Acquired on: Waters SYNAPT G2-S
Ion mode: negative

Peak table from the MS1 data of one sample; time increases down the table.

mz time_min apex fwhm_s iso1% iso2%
366.078 1.99 1.7e3 20 - -
419.187 1.99 1.7e3 53 - -
429.097 1.99 1.5e3 20 - -
143.071 1.99 1.3e3 21 - -
405.133 1.99 1.1e3 21 - -
355.157 1.99 9.2e2 24 - -
391.119 2.05 2.2e3 29 - -
419.183 2.05 2.2e3 58 - -
417.133 2.05 1.8e3 41 - -
443.112 2.05 1.5e3 29 - -
169.013 2.05 1.5e3 49 - -
164.034 2.05 7.7e2 29 - -
431.150 2.05 7.2e2 16 - -
447.180 2.13 2.2e3 25 - -
337.052 2.13 2.1e3 25 - -
350.124 2.19 1.9e3 22 - -
423.144 2.19 1.9e3 25 - -
391.154 2.27 1.4e3 58 - -
355.097 2.41 1.9e3 24 - -
305.102 2.41 1.7e3 29 - -
329.157 2.41 1.4e3 34 - -
449.194 2.41 1.0e3 34 - -
320.113 2.53 2.2e3 20 - -
213.075 2.53 2.0e3 46 - -
153.092 2.53 1.4e3 29 - -
345.114 2.53 1.1e3 24 - -
318.098 2.53 1.1e3 29 - -
351.144 2.53 9.7e2 34 - -
445.200 2.61 2.3e3 51 - -
103.004 2.61 1.5e3 74 - -
473.194 2.61 9.7e2 61 - -
461.157 2.61 8.0e2 42 - -
465.189 2.67 2.2e3 20 - -
307.137 2.67 2.0e3 32 - -
348.135 2.67 2.0e3 17 - -
261.132 2.67 1.9e3 42 - -
427.153 2.67 1.4e3 37 - -
463.209 2.67 1.1e3 32 - -
425.100 2.67 9.6e2 45 - -
459.180 2.67 8.0e2 57 - -
292.119 2.75 1.6e3 32 - -
362.157 2.75 9.4e2 37 - -
382.090 2.81 2.4e3 40 - -
319.136 2.81 9.7e2 37 - -
203.128 2.81 9.4e2 57 - -
372.064 2.89 2.3e3 20 - -
304.117 2.89 9.6e2 37 - -
254.992 2.95 1.1e3 15 - -
227.127 3.01 1.9e3 81 - -
435.181 3.01 8.3e2 32 - -
213.112 3.01 6.2e2 33 - -
297.130 3.01 3.7e2 74 - -
287.146 3.09 1.6e3 28 - -
370.072 3.09 1.4e3 33 - -
229.105 3.09 1.1e3 49 - -
423.178 3.09 6.3e2 17 - -
495.176 3.15 1.9e3 29 - -
441.170 3.15 1.6e3 20 - -
256.117 3.15 1.6e3 32 - -
425.137 3.15 1.3e3 24 - -
315.177 3.15 1.1e3 45 - -
309.097 3.15 1.0e3 25 - -
295.113 3.15 6.8e2 45 - -
555.232 3.23 1.7e3 17 - -
487.171 3.23 6.2e2 28 - -
331.172 3.23 4.0e2 33 - -
559.193 3.29 2.2e3 49 - -
221.078 3.29 1.8e3 28 - -
262.109 3.29 1.5e3 12 - -
346.128 3.29 1.3e3 37 - -
497.191 3.29 1.0e3 53 - -
333.187 3.29 8.3e2 37 - -
269.100 3.37 1.8e3 15 - -
307.112 3.37 9.7e2 28 - -
507.197 3.37 7.2e2 45 - -
151.923 3.37 4.1e2 52 - -
491.205 3.37 3.7e2 28 - -
195.911 3.37 3.6e2 32 - -
497.180 3.42 1.9e3 28 - -
335.147 3.42 1.9e3 12 - -
430.209 3.42 1.1e3 60 - -
195.051 3.42 9.7e2 25 - -
283.152 3.42 5.3e2 25 - -
366.059 3.48 1.9e3 24 - -
431.146 3.48 1.8e3 20 - -
370.091 3.48 1.8e3 12 - -
313.162 3.48 1.7e3 24 - -
229.142 3.48 1.6e3 28 - -
112.986 3.48 1.2e3 50 - -
318.134 3.48 1.1e3 45 - -
355.096 3.48 1.0e3 15 - -
473.156 3.48 4.6e2 86 - -
146.960 3.48 4.5e2 37 - -
258.132 3.56 2.2e3 20 - -
803.255 3.56 2.1e3 32 - -
191.019 3.56 9.1e2 28 - -
453.130 3.56 8.5e2 42 - -
163.075 3.56 8.0e2 37 - -
130.966 3.56 7.5e2 65 - -
195.065 3.62 2.2e3 17 - -
455.183 3.62 1.9e3 21 - -
217.047 3.62 1.8e3 28 - -
331.117 3.62 1.7e3 25 - -
287.048 3.62 1.4e3 28 - -
271.152 3.62 1.3e3 53 - -
239.901 3.62 7.9e2 62 - -
297.168 3.62 7.4e2 37 - -
179.070 3.62 7.1e2 70 - -
285.167 3.62 5.8e2 25 - -
403.229 3.62 3.8e2 33 - -
259.154 3.70 2.1e3 24 - -
171.102 3.76 1.7e3 32 - -
291.086 3.76 1.1e3 33 - -
315.139 3.76 7.9e2 40 - -
441.129 3.76 7.7e2 57 - -
229.143 3.84 2.3e3 20 - -
527.099 3.84 1.9e3 52 - -
453.147 3.84 1.6e3 20 - -
457.099 3.84 1.0e3 57 - -
392.176 3.84 9.9e2 28 - -
448.220 3.84 9.7e2 65 - -
388.164 3.84 7.7e2 20 - -
549.109 3.84 6.9e2 49 - -
453.063 3.84 5.4e2 40 - -
473.123 3.90 2.4e3 25 - -
495.110 3.90 2.3e3 20 29 -
317.136 3.90 2.0e3 17 - -
661.235 3.90 1.6e3 29 - -
289.163 3.90 1.4e3 20 - -
761.306 3.90 1.4e3 20 - -
398.050 3.90 1.2e3 24 - -
839.254 3.90 1.0e3 32 - -
397.977 3.90 9.6e2 24 - -
540.047 3.90 6.9e2 40 - -
825.338 3.90 6.2e2 24 - -
486.031 3.90 4.9e2 28 - -
187.133 3.96 2.0e3 24 - -
290.101 3.96 1.9e3 29 - -
267.120 3.96 7.3e2 33 - -
331.137 3.96 7.2e2 40 - -
343.081 4.04 1.5e3 29 - -
263.088 4.04 1.5e3 44 - -
387.159 4.04 1.4e3 40 - -
316.119 4.04 9.0e2 57 - -
421.104 4.04 6.6e2 20 - -
213.111 4.04 5.7e2 49 - -
287.147 4.10 2.4e3 25 - -
601.100 4.10 2.0e3 17 - -
540.201 4.10 1.9e3 17 - -
546.038 4.10 1.7e3 20 - -
537.057 4.10 1.4e3 29 - -
669.087 4.10 8.2e2 37 - -
397.833 4.10 6.7e2 24 - -
532.139 4.18 2.4e3 17 - -
289.103 4.18 1.6e3 29 - -
595.152 4.18 1.3e3 12 - -
765.279 4.18 1.2e3 32 - -
784.296 4.18 1.0e3 20 - -
129.019 4.18 7.9e2 29 - -
518.091 4.18 4.6e2 37 - -
209.078 4.24 1.9e3 20 - -
759.288 4.24 1.7e3 45 - -
455.098 4.24 1.3e3 15 - -
411.197 4.24 1.3e3 45 - -
843.211 4.24 7.1e2 40 - -
331.114 4.32 2.3e3 20 - -
411.743 4.32 1.5e3 20 - -
249.111 4.32 1.3e3 15 - -
277.105 4.32 1.1e3 15 - -
412.100 4.32 7.7e2 25 - -
387.123 4.32 6.3e2 17 - -
495.072 4.38 2.0e3 25 23 -
531.069 4.38 1.7e3 44 - -
533.026 4.38 1.3e3 17 42 -
441.131 4.43 2.0e3 20 - -
475.209 4.43 1.7e3 12 - -
482.238 4.43 8.2e2 29 - -
415.152 4.43 5.7e2 34 - -
320.149 4.51 8.3e2 29 - -
386.147 4.51 8.2e2 57 - -
377.175 4.51 7.4e2 20 - -
430.209 4.51 5.7e2 37 - -
415.188 4.51 5.3e2 42 - -
334.128 4.57 2.0e3 29 - -
291.086 4.57 1.4e3 17 - -
277.162 4.57 1.3e3 29 - -
804.237 4.57 4.2e2 32 - -
213.088 4.65 1.8e3 22 - -
259.093 4.65 1.1e3 33 - -
111.008 4.65 1.0e3 22 - -
528.107 4.71 1.2e3 29 - -
563.058 4.71 9.5e2 45 - -
825.297 4.71 8.1e2 20 - -
449.194 4.79 2.1e3 15 - -
373.145 4.79 1.5e3 20 - -
637.060 4.79 1.2e3 29 - -
473.192 4.79 5.8e2 28 - -
333.187 4.79 4.6e2 25 - -
497.195 4.79 3.2e2 20 - -
201.111 4.85 2.3e3 17 - -
465.097 4.85 2.3e3 40 - -
285.130 4.85 1.4e3 25 - -
485.064 4.85 1.1e3 20 - -
301.071 4.85 8.1e2 12 - -
457.162 4.85 7.6e2 24 - -
381.113 4.85 5.7e2 15 - -
307.115 4.85 4.8e2 12 - -
617.091 4.91 1.0e3 24 - -
293.101 4.91 8.9e2 37 - -
463.114 4.99 1.6e3 15 - -
611.254 4.99 1.4e3 13 - -
137.097 4.99 1.3e3 20 - -
130.966 4.99 1.3e3 56 - -
233.080 4.99 9.6e2 15 - -
225.111 5.05 1.6e3 25 - -
279.121 5.05 1.3e3 20 - -
211.132 5.05 8.7e2 28 - -
243.878 5.05 5.8e2 56 - -
257.173 5.13 1.1e3 25 - -
387.233 5.13 7.6e2 23 - -
272.094 5.13 6.6e2 21 - -
102.956 5.13 2.0e2 33 - -
333.088 5.19 2.1e3 16 - -
207.101 5.19 1.3e3 41 - -
387.195 5.19 1.3e3 48 - -
327.071 5.19 1.2e3 25 - -
401.073 5.19 9.3e2 28 - -
567.060 5.19 8.5e2 25 - -
499.171 5.19 8.3e2 20 - -
181.122 5.19 6.9e2 20 - -
377.077 5.19 4.7e2 23 - -
481.197 5.19 3.1e2 40 - -
445.171 5.19 2.7e2 20 - -
496.059 5.26 1.6e3 12 - -
403.155 5.26 1.3e3 20 - -
413.210 5.26 9.7e2 90 - -
295.113 5.26 3.3e2 32 - -
167.917 5.26 2.8e2 32 - -
164.926 5.26 2.1e2 32 - -
429.169 5.32 2.4e3 20 - -
198.112 5.32 1.7e3 20 - -
251.990 5.32 1.2e3 23 - -
257.137 5.32 4.4e2 45 - -
444.187 5.32 3.5e2 48 - -
145.930 5.38 1.8e3 102 - -
347.203 5.38 1.1e3 53 - -
205.085 5.38 1.1e3 23 - -
273.041 5.38 9.4e2 16 - -
101.941 5.38 8.7e2 157 - -
316.945 5.38 6.6e2 65 - -
151.923 5.38 6.4e2 60 - -
427.115 5.38 6.0e2 33 - -
146.961 5.38 4.9e2 68 - -
384.929 5.38 3.5e2 36 - -
317.877 5.38 2.8e2 25 - -
239.900 5.46 1.5e3 49 - -
341.154 5.46 1.2e3 40 - -
248.958 5.46 1.1e3 45 - -
180.972 5.46 8.3e2 48 - -
195.912 5.46 7.9e2 56 - -
469.158 5.46 5.7e2 68 - -
289.882 5.46 4.8e2 63 - -
378.913 5.46 2.1e2 32 - -
320.150 5.52 1.8e3 20 28 -
395.129 5.52 1.5e3 23 - -
235.924 5.52 1.2e3 53 - -
325.125 5.52 9.1e2 40 - -
242.940 5.52 7.4e2 53 - -
339.863 5.52 3.0e2 49 - -
445.182 5.60 2.1e3 24 - -
451.114 5.60 1.3e3 21 - -
281.147 5.60 1.3e3 16 - -
495.141 5.65 5.1e2 33 - -
334.166 5.65 3.8e2 25 - -
455.101 5.73 2.4e3 15 - -
601.101 5.73 1.8e3 24 - -
805.272 5.73 1.6e3 24 - -
133.014 5.73 1.4e3 15 - -
379.134 5.73 9.0e2 24 - -
669.086 5.73 8.0e2 20 - -
595.083 5.73 6.5e2 20 - -
509.157 5.73 3.6e2 17 - -
251.127 5.73 3.0e2 56 - -
455.147 5.79 2.4e3 37 - -
400.138 5.79 1.4e3 15 - -
499.170 5.79 9.5e2 17 - -
297.168 5.79 5.2e2 20 - -
284.147 5.85 7.9e2 37 - -
343.134 5.85 7.5e2 20 - -
215.036 5.85 6.7e2 24 - -
546.040 5.93 1.3e3 24 - -
471.177 5.93 1.1e3 61 - -
783.287 5.99 1.6e3 17 - -
435.215 5.99 1.6e3 17 - -
101.024 5.99 1.5e3 13 - -
829.330 5.99 1.2e3 25 - -
349.145 5.99 8.2e2 24 - -
129.019 5.99 7.8e2 25 - -
435.179 6.07 2.4e3 20 - -
257.136 6.07 2.3e3 49 - -
443.148 6.07 2.2e3 42 - -
457.160 6.07 1.3e3 25 - -
320.148 6.13 1.7e3 33 - -
447.179 6.13 1.6e3 25 - -
395.183 6.13 1.5e3 24 - -
267.157 6.13 7.9e2 32 - -
459.178 6.27 1.5e3 24 - -
360.142 6.27 1.2e3 20 - -
360.179 6.27 1.2e3 29 - -
463.208 6.27 1.1e3 58 - -
481.123 6.27 9.8e2 32 - -
357.187 6.27 8.0e2 34 - -
285.167 6.33 2.4e3 21 - -
297.167 6.33 2.2e3 58 - -
471.154 6.33 2.2e3 17 - -
350.159 6.33 2.0e3 25 - -
487.209 6.33 1.8e3 41 - -
344.148 6.33 1.2e3 29 - -
257.173 6.33 8.5e2 25 - -
416.156 6.33 8.1e2 33 - -
343.171 6.33 7.9e2 34 - -
241.142 6.33 7.9e2 21 - -
348.142 6.33 7.4e2 49 - -
293.136 6.41 2.1e3 34 - -
209.116 6.41 1.8e3 24 - -
535.301 6.41 1.6e3 25 - -
459.192 6.41 9.4e2 29 - -
547.267 6.41 6.2e2 37 - -
501.223 6.47 2.1e3 25 - -
259.152 6.47 1.5e3 22 - -
489.224 6.47 1.3e3 41 - -
435.159 6.47 8.5e2 29 - -
357.185 6.47 7.6e2 41 - -
255.157 6.56 2.2e3 45 - -
373.180 6.56 2.1e3 17 - -
327.212 6.56 1.8e3 38 - -
533.286 6.56 1.7e3 24 - -
552.235 6.56 1.7e3 37 - -
374.159 6.56 1.5e3 24 - -
427.227 6.56 1.5e3 42 - -
695.273 6.56 1.3e3 21 - -
317.192 6.56 1.3e3 66 - -
423.158 6.56 1.3e3 29 - -
325.197 6.56 1.3e3 62 - -
283.152 6.56 1.2e3 58 - -
523.208 6.56 1.1e3 25 - -
239.163 6.56 8.6e2 71 - -
439.225 6.56 8.1e2 66 - -
225.059 6.61 2.2e3 24 - -
530.285 6.61 2.2e3 13 - -
299.183 6.61 2.1e3 74 - -
673.291 6.61 2.1e3 21 - -
545.249 6.61 1.9e3 50 - -
497.229 6.61 1.3e3 45 - -
461.176 6.61 1.1e3 29 - -
517.255 6.61 9.8e2 29 - -
477.260 6.61 9.7e2 45 - -
329.192 6.61 9.3e2 50 - -
449.231 6.61 9.1e2 63 - -
481.160 6.61 8.2e2 33 - -
385.216 6.61 7.1e2 63 - -
547.207 6.70 2.2e3 53 - -
483.176 6.70 1.7e3 21 - -
376.171 6.70 1.6e3 29 - -
469.198 6.70 1.6e3 46 - -
507.213 6.76 2.1e3 24 - -
232.056 6.76 1.5e3 21 - -
181.123 6.76 1.4e3 38 - -
475.245 6.76 1.2e3 63 - -
280.619 6.76 1.2e3 54 - -
309.166 6.76 9.4e2 41 - -
389.212 6.76 7.2e2 37 - -
391.227 6.82 2.0e3 21 - -
519.306 6.82 1.7e3 29 - -
369.222 6.82 1.4e3 58 - -
420.189 6.82 1.2e3 21 - -
453.239 6.82 1.2e3 53 - -
455.145 6.82 1.2e3 25 - -
487.280 6.82 8.2e2 41 - -
517.287 6.90 2.1e3 29 - -
479.255 6.90 1.8e3 25 - -
339.176 6.90 1.8e3 24 - -
481.196 6.90 1.7e3 95 - -
429.241 6.90 1.3e3 29 - -
327.177 6.90 1.2e3 29 - -
485.265 6.90 8.2e2 57 - -
411.231 6.90 7.7e2 20 - -
351.212 6.90 7.4e2 36 - -
251.125 6.96 1.8e3 54 - -
402.188 6.96 1.3e3 34 - -
239.074 6.96 1.3e3 17 - -
531.209 6.96 1.3e3 22 - -
183.137 7.04 1.6e3 34 - -
405.242 7.04 1.4e3 24 - -
357.150 7.04 1.2e3 17 - -
501.260 7.04 1.1e3 45 - -
503.274 7.04 1.0e3 29 - -
311.183 7.04 8.7e2 24 - -
443.255 7.10 1.7e3 32 36 -
275.126 7.10 1.7e3 20 - -
